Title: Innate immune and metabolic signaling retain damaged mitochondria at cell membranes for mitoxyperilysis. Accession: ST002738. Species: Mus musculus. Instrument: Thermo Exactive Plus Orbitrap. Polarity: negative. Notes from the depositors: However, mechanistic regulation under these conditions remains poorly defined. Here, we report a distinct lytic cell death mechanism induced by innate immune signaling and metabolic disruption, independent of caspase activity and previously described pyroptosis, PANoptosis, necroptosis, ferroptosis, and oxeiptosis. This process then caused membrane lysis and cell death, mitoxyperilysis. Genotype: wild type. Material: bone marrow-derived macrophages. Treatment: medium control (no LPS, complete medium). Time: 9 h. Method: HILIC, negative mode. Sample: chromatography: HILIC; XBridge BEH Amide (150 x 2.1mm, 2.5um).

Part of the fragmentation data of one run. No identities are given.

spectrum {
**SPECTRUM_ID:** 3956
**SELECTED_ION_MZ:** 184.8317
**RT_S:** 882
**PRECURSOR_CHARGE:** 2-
108.9020 ... 628
110.8991 ... 1000
125.8733 ... 170
140.8968 ... 724
}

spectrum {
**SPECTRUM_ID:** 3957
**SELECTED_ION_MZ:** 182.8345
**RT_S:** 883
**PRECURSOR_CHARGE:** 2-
108.9020 ... 1000
138.9017 ... 36
}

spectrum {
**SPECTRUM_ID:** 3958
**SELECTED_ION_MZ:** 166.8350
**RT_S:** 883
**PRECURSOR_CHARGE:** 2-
91.6329 ... 9
166.8349 ... 1000
}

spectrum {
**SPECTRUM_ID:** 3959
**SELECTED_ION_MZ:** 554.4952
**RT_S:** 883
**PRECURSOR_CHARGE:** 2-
108.9020 ... 1000
110.8991 ... 301
182.8348 ... 31
256.7672 ... 38
258.7643 ... 38
}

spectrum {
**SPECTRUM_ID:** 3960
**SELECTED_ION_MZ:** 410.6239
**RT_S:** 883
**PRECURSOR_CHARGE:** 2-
108.9020 ... 477
110.8992 ... 1000
112.8963 ... 266
}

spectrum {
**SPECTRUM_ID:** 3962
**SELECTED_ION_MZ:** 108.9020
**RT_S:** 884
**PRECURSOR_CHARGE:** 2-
51.0023 ... 8
59.1716 ... 8
60.7321 ... 10
66.4581 ... 9
69.1733 ... 12
87.3649 ... 11
108.9020 ... 1000
111.2944 ... 9
111.5823 ... 10
}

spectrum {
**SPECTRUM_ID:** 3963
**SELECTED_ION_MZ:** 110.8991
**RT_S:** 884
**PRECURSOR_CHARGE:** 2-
53.4670 ... 9
60.1488 ... 9
62.7312 ... 9
64.5170 ... 12
70.2139 ... 9
71.8451 ... 9
78.4220 ... 9
86.4430 ... 9
90.9817 ... 11
91.6334 ... 11
101.9973 ... 9
103.6406 ... 9
103.7744 ... 8
110.8991 ... 1000
112.7852 ... 10
121.5855 ... 10
124.3930 ... 10
}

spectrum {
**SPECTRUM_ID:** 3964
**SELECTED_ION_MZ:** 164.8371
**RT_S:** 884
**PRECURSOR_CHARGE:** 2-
164.8364 ... 1000
181.9857 ... 5
}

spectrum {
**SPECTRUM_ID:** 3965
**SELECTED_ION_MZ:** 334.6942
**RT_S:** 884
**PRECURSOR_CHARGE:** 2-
108.9020 ... 625
110.8992 ... 1000
112.8963 ... 160
}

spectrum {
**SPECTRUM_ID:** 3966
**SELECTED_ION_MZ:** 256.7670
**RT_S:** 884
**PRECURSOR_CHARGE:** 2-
108.9020 ... 1000
}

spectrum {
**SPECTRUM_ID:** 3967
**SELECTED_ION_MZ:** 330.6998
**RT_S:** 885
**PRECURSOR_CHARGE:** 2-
108.9020 ... 1000
}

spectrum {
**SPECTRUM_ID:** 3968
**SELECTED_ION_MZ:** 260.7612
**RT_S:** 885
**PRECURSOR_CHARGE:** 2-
108.9020 ... 410
110.8992 ... 1000
112.8963 ... 221
113.0721 ... 24
}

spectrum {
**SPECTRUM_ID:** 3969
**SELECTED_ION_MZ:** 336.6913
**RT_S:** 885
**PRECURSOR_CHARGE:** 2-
108.9020 ... 323
110.8992 ... 1000
112.8964 ... 414
114.8942 ... 23
}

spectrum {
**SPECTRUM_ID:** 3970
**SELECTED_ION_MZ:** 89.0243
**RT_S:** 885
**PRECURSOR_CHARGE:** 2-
71.0135 ... 27
87.0086 ... 21
89.0243 ... 1000
}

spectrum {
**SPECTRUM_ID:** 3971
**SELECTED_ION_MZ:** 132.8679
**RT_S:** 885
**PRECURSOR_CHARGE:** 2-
132.8680 ... 1000
}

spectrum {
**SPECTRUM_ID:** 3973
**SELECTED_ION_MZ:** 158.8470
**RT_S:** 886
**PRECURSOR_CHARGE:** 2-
158.8469 ... 1000
159.8453 ... 11
}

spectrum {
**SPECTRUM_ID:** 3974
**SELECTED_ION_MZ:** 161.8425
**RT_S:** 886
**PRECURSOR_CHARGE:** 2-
161.8425 ... 1000
162.8391 ... 163
}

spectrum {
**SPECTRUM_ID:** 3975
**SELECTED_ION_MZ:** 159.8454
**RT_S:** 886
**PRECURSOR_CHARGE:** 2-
159.8453 ... 1000
160.8423 ... 273
}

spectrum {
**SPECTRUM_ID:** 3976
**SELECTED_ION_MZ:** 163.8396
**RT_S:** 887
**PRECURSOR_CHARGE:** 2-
147.0452 ... 10
163.8398 ... 1000
}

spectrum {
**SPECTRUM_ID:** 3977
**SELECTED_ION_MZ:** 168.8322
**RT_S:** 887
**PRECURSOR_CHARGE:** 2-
168.8326 ... 1000
}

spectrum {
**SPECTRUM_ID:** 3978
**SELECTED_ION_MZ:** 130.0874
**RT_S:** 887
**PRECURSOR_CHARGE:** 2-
88.0403 ... 8
130.0875 ... 1000
}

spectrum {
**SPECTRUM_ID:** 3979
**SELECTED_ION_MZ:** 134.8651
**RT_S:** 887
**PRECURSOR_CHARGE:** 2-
134.8655 ... 1000
}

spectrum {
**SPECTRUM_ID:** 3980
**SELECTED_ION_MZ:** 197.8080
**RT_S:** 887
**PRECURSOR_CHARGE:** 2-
72.9427 ... 26
160.8423 ... 384
162.8393 ... 1000
197.8082 ... 714
}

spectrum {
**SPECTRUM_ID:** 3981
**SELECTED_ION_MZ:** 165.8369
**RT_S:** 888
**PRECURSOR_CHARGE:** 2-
79.9571 ... 24
80.9650 ... 6
102.0561 ... 7
106.9809 ... 16
124.0075 ... 7
165.8372 ... 1000
}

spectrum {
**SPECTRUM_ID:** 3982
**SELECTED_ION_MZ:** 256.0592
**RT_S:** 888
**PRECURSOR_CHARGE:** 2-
59.0133 ... 434
74.3254 ... 42
89.0242 ... 84
100.0404 ... 311
101.0245 ... 331
108.9020 ... 1000
118.1830 ... 42
119.0352 ... 375
130.0873 ... 84
134.8944 ... 77
152.8581 ... 42
219.8453 ... 282
219.9834 ... 633
227.5200 ... 42
237.9943 ... 72
240.7897 ... 48
271.6032 ... 43
275.7520 ... 42
}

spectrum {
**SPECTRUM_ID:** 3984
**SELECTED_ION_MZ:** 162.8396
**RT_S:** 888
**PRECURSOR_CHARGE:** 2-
162.8393 ... 1000
}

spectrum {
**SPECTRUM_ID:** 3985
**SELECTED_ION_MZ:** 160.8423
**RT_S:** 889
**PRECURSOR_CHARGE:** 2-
160.8423 ... 1000
}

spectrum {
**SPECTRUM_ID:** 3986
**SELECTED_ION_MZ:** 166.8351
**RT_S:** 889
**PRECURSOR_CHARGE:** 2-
166.8354 ... 1000
}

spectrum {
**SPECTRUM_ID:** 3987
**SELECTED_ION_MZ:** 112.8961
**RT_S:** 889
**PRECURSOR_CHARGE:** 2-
60.5894 ... 7
68.9953 ... 179
69.0341 ... 111
73.0389 ... 8
81.4709 ... 9
81.6240 ... 8
84.2829 ... 9
85.0293 ... 38
91.6336 ... 12
92.1955 ... 8
92.8893 ... 8
96.3282 ... 8
102.6989 ... 9
108.5405 ... 8
112.8964 ... 1000
}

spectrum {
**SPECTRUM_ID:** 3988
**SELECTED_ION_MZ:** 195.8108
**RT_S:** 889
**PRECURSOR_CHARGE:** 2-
70.9457 ... 34
72.9428 ... 42
124.0075 ... 49
152.0026 ... 34
158.8464 ... 23
160.8423 ... 1000
195.8112 ... 475
}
